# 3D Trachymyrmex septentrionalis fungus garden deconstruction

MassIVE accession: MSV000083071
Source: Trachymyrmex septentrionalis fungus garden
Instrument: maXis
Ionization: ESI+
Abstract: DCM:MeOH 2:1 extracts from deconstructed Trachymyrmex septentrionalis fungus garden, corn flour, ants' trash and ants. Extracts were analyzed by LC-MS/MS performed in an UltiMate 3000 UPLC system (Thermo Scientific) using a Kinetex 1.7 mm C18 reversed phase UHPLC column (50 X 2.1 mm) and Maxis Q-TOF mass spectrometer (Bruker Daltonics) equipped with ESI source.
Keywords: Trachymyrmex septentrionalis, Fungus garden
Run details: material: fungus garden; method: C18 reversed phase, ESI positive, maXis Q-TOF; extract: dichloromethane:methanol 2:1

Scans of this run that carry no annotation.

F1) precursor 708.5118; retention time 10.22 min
363.1776:2 383.1420:2 439.2021:16 440.2082:4 495.2657:91 496.2691:31 497.2749:4 551.3282:100 552.3327:31 553.3383:7 607.3913:72 608.3948:23 609.3946:9 663.4538:34 664.4564:19 665.4700:4

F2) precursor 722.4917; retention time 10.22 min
383.1345:3 439.1996:10 440.2069:4 495.2664:47 496.2698:17 551.3259:53 552.3314:17 553.3411:5 607.3941:36 608.3942:13 609.3973:3 663.4561:14 664.4598:10 665.4450:2 685.4361:100 686.4351:6

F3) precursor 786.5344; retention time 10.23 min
122.0987:4 123.0917:10 123.9920:2 124.0884:100 125.0881:16 439.2070:10 440.2112:6 495.2654:39 496.2713:9 551.2178:3 551.2553:3 551.3260:39 552.3234:16 607.3957:20 608.3889:16 609.3893:2 663.4474:12 664.4564:5

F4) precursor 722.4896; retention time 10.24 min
383.1457:2 439.2035:14 440.2041:3 495.2663:51 496.2678:15 497.2733:4 551.3276:46 552.3359:19 553.3312:4 607.3923:41 608.3911:14 609.3990:3 663.4528:17 664.4528:6 665.4670:3 685.4359:100 686.4409:7

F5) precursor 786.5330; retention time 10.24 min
122.0957:2 123.0928:8 124.0877:100 125.0864:16 439.2083:4 495.2147:2 495.2668:30 496.2727:7 551.3298:37 552.3349:14 607.3867:33 608.3937:10 609.4108:3 663.4581:14 664.4581:11 665.4636:2

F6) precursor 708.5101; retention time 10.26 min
383.1400:2 439.2021:18 440.2065:5 495.2647:95 496.2678:30 497.2696:6 551.3270:100 552.3303:34 553.3330:8 607.3898:88 608.3938:35 609.3973:7 663.4526:55 664.4573:23 665.4595:6

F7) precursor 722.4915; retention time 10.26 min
439.2035:7 495.2645:34 496.2677:9 551.3279:35 552.3308:12 607.3896:26 608.3932:10 609.3994:2 663.4547:12 664.4609:5 685.4343:100 686.4382:5

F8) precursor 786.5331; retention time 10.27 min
123.0920:11 124.0882:100 125.0866:18 184.0712:2 439.1964:3 495.2651:17 496.2673:5 497.2747:2 551.3292:16 552.3310:7 607.3889:14 608.3989:8 663.4509:7 664.4579:3

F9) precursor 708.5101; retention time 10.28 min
383.1400:3 439.2028:16 440.2036:4 495.2653:91 496.2671:29 497.2705:5 551.3272:100 552.3306:35 553.3344:7 607.3900:82 608.3929:33 609.3971:9 663.4531:48 664.4561:22 665.4622:6

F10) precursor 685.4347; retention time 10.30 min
685.4343:100

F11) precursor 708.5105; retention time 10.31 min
383.1407:3 439.2022:18 440.2056:4 495.2646:97 496.2668:27 497.2692:5 551.3278:100 552.3306:33 553.3339:7 607.3902:76 608.3931:33 609.3976:7 663.4523:48 664.4552:20 665.4589:5

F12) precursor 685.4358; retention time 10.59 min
151.1544:4 161.0899:5 164.0864:4 193.1930:4 234.1909:4 301.2162:4 303.2260:3 323.1362:5 337.2776:4 359.2518:3 589.3522:4 615.4055:4 615.4963:75 616.5037:21 617.4979:7 619.5139:3 683.5588:4 685.4359:100

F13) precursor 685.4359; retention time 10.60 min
158.9636:5 299.0738:6 324.1668:8 337.2821:8 345.1668:5 471.4260:6 513.2805:5 555.2432:7 615.4972:54 616.4478:6 616.4987:13 617.5079:6 630.6797:5 685.4336:100

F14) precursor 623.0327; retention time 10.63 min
300.3256:11 331.9537:9 333.9472:8 351.9622:15 393.9781:12 395.9681:7 413.9768:21 415.9744:14 416.9664:7 455.9881:10 475.9959:12 477.9895:26 478.9775:7 540.0029:100 541.0089:13 558.0175:22 620.6920:9 623.0325:80

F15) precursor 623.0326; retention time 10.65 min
269.9388:7 300.3181:8 331.9522:21 333.9487:8 351.9597:9 393.9728:18 413.9756:17 415.9799:17 455.9875:17 457.9811:10 475.9916:21 477.0018:8 477.9864:48 540.0099:94 541.0057:10 558.0205:31 620.6990:17 623.0302:100

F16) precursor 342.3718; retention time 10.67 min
161.1050:5 217.0305:5 268.2673:4 272.2518:5 272.2918:53 273.2962:12 340.3925:100

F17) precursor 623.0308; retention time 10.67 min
289.9462:9 291.9347:9 300.3233:15 331.9567:8 353.9610:9 393.9659:17 413.9882:17 415.9746:14 455.9919:9 475.9994:20 476.9940:7 477.9925:30 540.0048:78 541.0118:18 558.0087:21 620.6296:8 620.7126:10 623.0309:100

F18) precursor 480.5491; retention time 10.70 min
256.2956:10 278.1397:4 282.3055:6 283.3188:5 300.0583:5 308.2466:4 336.3590:4 356.3883:8 370.3279:5 478.4909:4 478.5524:4 480.5467:100

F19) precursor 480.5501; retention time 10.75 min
109.1029:5 142.0887:4 202.1371:4 217.0534:4 242.2865:4 282.3155:8 284.3292:10 303.2081:4 322.1656:4 338.3900:5 339.3794:4 356.3856:14 477.3522:4 477.3925:4 480.5476:100

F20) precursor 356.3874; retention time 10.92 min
142.1617:2 184.2049:4 226.2589:2 282.3159:6 300.3238:63 301.3268:13 302.3286:3 310.3400:15 311.3491:2 354.4094:100 356.3886:4

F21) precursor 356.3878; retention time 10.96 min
282.3166:12 283.3185:3 300.3250:100 301.3289:18 302.3314:2 310.3442:3 354.4078:20

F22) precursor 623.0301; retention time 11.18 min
300.3225:27 301.3222:24 331.9541:28 338.3759:10 351.9628:12 373.9640:12 393.9681:34 395.9735:10 413.9764:14 415.9739:11 455.9825:20 475.9900:33 477.9855:32 540.0063:100 541.0129:18 558.0187:42 620.6998:15 623.0321:96

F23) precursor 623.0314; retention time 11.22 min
274.9253:12 289.9427:16 290.9254:11 300.3394:13 311.9391:10 331.9458:20 373.9704:8 393.9642:20 413.9743:33 414.9579:9 475.9899:18 477.9836:46 540.0034:100 540.9943:8 558.0097:36 620.7009:16 621.4426:8 623.0309:82

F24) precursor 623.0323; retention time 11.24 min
248.9799:14 267.9361:12 290.9261:13 291.9437:11 300.3218:28 331.9536:19 351.9539:29 393.9680:26 394.9661:12 415.9705:14 455.9829:30 475.9895:39 477.9868:40 540.0085:100 541.0087:12 558.0129:44 620.7031:25 623.0309:99

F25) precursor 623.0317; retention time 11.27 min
270.9800:8 287.9485:15 289.9510:9 300.3274:13 331.9465:19 351.9619:10 353.9486:11 393.9799:15 413.9769:25 415.9759:9 455.9883:17 457.9886:8 475.9955:18 477.9973:31 540.0071:100 558.0156:28 620.6904:14 623.0302:74

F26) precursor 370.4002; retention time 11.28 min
142.1628:6 174.1860:11 184.2053:6 212.2442:7 237.1037:15 243.2924:6 254.2814:19 255.2848:6 280.2904:6 282.3171:100 283.3198:16 284.3259:16 294.0526:6 297.2193:6 300.3246:44 301.3253:13 302.3372:6 368.4217:19

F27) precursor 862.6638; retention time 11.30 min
96.0871:2 209.1503:4 283.0201:5 290.0747:2 609.4531:3 821.5853:2 862.6741:100

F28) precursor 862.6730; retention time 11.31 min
128.1125:3 185.0963:2 216.1234:3 313.1769:3 803.0098:3 862.6718:100

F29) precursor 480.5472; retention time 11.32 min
139.1479:6 157.0160:7 177.1391:6 219.1147:8 328.3369:7 338.3841:7 356.3854:20 357.3813:8 363.2557:6 370.3676:6 394.4435:6 423.2069:6 478.5378:14 480.5460:100

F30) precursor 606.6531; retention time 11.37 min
101.0622:7 133.9838:7 190.1676:5 267.2698:10 270.3141:7 296.3282:7 323.3303:7 328.3495:12 336.3628:6 337.2226:6 477.2580:6 487.2453:5 590.6483:5 604.6689:11 606.6561:100
